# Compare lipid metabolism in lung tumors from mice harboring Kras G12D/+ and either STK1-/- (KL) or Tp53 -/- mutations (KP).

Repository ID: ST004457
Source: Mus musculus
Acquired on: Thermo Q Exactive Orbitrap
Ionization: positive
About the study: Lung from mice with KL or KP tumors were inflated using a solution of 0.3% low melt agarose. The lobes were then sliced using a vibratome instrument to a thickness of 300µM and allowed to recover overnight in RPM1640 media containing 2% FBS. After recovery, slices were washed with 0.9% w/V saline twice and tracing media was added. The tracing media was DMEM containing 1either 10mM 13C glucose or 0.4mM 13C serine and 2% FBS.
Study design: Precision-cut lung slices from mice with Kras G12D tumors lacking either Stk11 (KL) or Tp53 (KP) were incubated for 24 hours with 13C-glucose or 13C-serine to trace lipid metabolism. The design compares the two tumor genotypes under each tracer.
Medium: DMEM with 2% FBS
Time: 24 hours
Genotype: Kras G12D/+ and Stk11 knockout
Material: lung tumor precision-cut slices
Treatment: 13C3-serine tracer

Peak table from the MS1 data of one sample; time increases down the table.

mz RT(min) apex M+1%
718.531 6.28 1.1e6 38
373.237 6.28 8.0e5 28
339.157 6.28 7.7e5 18
379.305 6.28 6.4e5 20
330.264 6.29 6.7e5 16
474.309 6.29 5.7e5 26
301.141 6.29 4.0e6 15
490.290 6.29 3.5e6 23
273.185 6.30 3.7e6 18
281.247 6.30 7.3e5 18
339.289 6.31 1.4e6 20
385.306 6.31 6.8e5 24
305.247 6.31 6.0e5 20
674.504 6.32 2.0e6 31
692.413 6.32 1.5e6 39
618.337 6.32 7.8e5 30
349.181 6.33 9.1e5 20
622.371 6.33 6.7e5 36
573.303 6.33 6.0e5 23
352.305 6.35 1.3e6 19
509.287 6.35 2.7e6 25
491.277 6.35 2.2e6 25
335.279 6.35 1.7e6 17
531.269 6.35 1.1e6 26
473.266 6.35 8.2e5 23
539.277 6.36 2.3e6 30
557.287 6.36 2.1e6 31
579.269 6.36 1.2e6 31
533.287 6.36 7.8e5 28
630.478 6.37 2.9e6 33
741.646 6.37 9.9e5 50
515.277 6.37 8.6e5 35
632.353 6.38 1.2e6 33
430.375 6.39 1.6e6 22
409.282 6.39 6.1e5 24
378.263 6.41 9.6e5 25
355.284 6.41 7.3e5 25
586.452 6.42 3.4e6 30
420.311 6.42 8.4e5 20
308.279 6.43 7.4e5 -
291.253 6.44 2.4e6 16
542.324 6.44 2.3e6 34
485.287 6.44 8.3e5 30
566.345 6.44 8.1e5 -
507.269 6.45 9.2e5 24
706.429 6.45 6.5e5 47
624.387 6.45 5.8e5 35
416.337 6.46 3.0e6 20
314.277 6.46 1.1e6 12
506.264 6.46 1.1e6 -
568.324 6.46 6.1e5 29
527.357 6.47 8.8e5 23
554.309 6.47 5.7e5 -
299.305 6.48 1.2e6 19
655.316 6.48 7.0e5 36
573.303 6.49 5.4e6 27
542.426 6.49 3.7e6 27
595.285 6.49 2.6e6 27
276.290 6.50 2.4e6 15
356.246 6.50 1.1e6 18
281.245 6.50 7.9e5 -
398.326 6.51 3.6e6 -
678.478 6.51 5.7e5 40
638.403 6.52 2.7e6 34
498.282 6.52 1.4e6 39
501.292 6.52 1.4e6 22
496.330 6.53 2.2e6 12
399.330 6.54 8.5e5 11
426.261 6.55 1.1e6 21
516.306 6.56 5.6e6 23
498.399 6.56 3.1e6 30
636.387 6.56 7.0e5 36
397.295 6.56 6.2e5 25
411.310 6.56 6.0e5 22
634.452 6.56 5.9e5 36
392.279 6.58 1.6e6 27
542.324 6.59 5.7e6 30
662.402 6.59 5.8e5 38
584.473 6.60 1.0e6 34
732.444 6.60 7.2e5 44
449.266 6.61 5.9e6 23
507.269 6.61 5.2e6 22
303.289 6.61 3.8e6 18
383.246 6.61 2.4e6 18
320.316 6.61 2.2e6 18
518.324 6.61 2.0e6 27
400.273 6.61 1.1e6 19
405.228 6.61 9.2e5 17
540.447 6.62 1.9e6 25
620.403 6.62 6.0e5 32
454.374 6.63 2.9e6 25
496.420 6.63 2.7e6 28
652.418 6.63 2.6e6 36
576.377 6.63 9.1e5 29
674.401 6.63 6.6e5 38
452.394 6.63 2.9e6 24
590.426 6.63 7.1e5 34
511.303 6.63 6.3e5 29
578.345 6.63 6.0e5 33
364.342 6.64 4.4e6 20
444.299 6.64 3.6e6 20
347.315 6.64 3.6e6 19
408.368 6.64 3.3e6 23
532.351 6.64 2.9e6 26
449.255 6.64 1.6e6 20
493.281 6.64 1.1e6 -
592.361 6.64 1.1e6 30
457.350 6.64 7.3e5 24
488.325 6.65 4.7e6 24
339.289 6.65 2.6e6 21
391.342 6.65 1.5e6 19
351.298 6.65 9.2e5 21
594.376 6.65 6.9e5 35
582.376 6.65 6.5e5 36
475.342 6.66 9.1e5 28
500.276 6.67 2.5e6 24
581.308 6.67 1.7e6 27
599.319 6.67 8.5e5 27
487.356 6.68 3.4e6 26
655.316 6.68 7.0e5 32
482.324 6.70 4.0e6 24
410.347 6.70 2.4e6 21
546.400 6.70 9.0e5 28
376.248 6.70 6.8e5 21
524.298 6.71 8.8e5 33
361.222 6.71 6.7e5 22
517.329 6.71 6.4e5 -
604.360 6.71 5.9e5 37
403.232 6.72 3.2e6 22
329.159 6.72 1.4e6 18
553.372 6.72 8.5e5 29
532.280 6.73 9.5e5 -
596.392 6.74 1.1e6 35
618.376 6.74 8.7e5 -
397.331 6.75 8.7e5 -
538.314 6.75 8.3e5 21
688.416 6.76 2.9e6 37
333.242 6.76 2.7e6 23
368.279 6.76 1.0e6 24
552.329 6.76 9.4e5 26
373.235 6.76 8.7e5 27
315.232 6.76 8.1e5 20
452.277 6.77 4.1e6 23
301.216 6.77 5.9e5 23
349.295 6.78 1.2e6 19
366.321 6.78 1.1e6 18
445.308 6.78 8.0e5 23
533.285 6.79 1.5e6 26
475.282 6.79 1.1e6 26
511.303 6.80 3.1e6 27
493.293 6.80 2.8e6 -
502.373 6.80 8.2e5 -
559.324 6.82 2.6e6 27
542.322 6.83 6.4e6 30
424.342 6.83 3.1e6 26
360.253 6.83 2.3e6 22
332.321 6.83 1.2e6 21
343.227 6.83 6.2e5 -
706.429 6.84 1.6e6 36
566.322 6.85 3.5e6 28
590.321 6.85 2.3e6 30
600.468 6.85 7.5e5 40
454.329 6.86 3.6e6 21
574.339 6.86 3.3e6 28
313.321 6.86 2.9e6 19
708.408 6.86 1.9e6 33
592.350 6.86 1.7e6 25
614.332 6.86 7.6e5 31
448.342 6.86 7.6e5 31
398.326 6.86 6.7e5 23
458.347 6.87 5.8e5 25
509.337 6.88 3.0e6 25
486.349 6.88 7.5e5 -
504.306 6.89 1.8e6 22
305.268 6.89 1.6e6 19
322.295 6.89 6.2e5 19
517.330 6.90 4.0e6 24
539.311 6.90 6.2e5 28
556.442 6.91 1.2e6 28
478.293 6.92 3.4e6 27
718.429 6.92 1.8e6 37
508.340 6.93 7.3e5 -
722.424 6.94 2.0e6 38
357.242 6.94 1.6e6 23
382.262 6.94 9.1e5 18
680.413 6.94 5.9e5 36
526.293 6.95 5.6e6 31
524.274 6.95 1.2e6 23
548.274 6.95 7.1e5 34
397.235 6.95 6.5e5 25
392.279 6.96 1.2e6 24
410.266 6.96 8.1e5 21
445.308 6.97 4.6e6 22
666.397 6.97 1.1e6 -
668.413 6.97 9.3e5 37
348.274 6.97 9.3e5 18
311.294 6.97 2.6e6 24
526.315 6.98 1.4e6 21
486.324 6.99 4.0e6 25
504.334 6.99 3.8e6 26
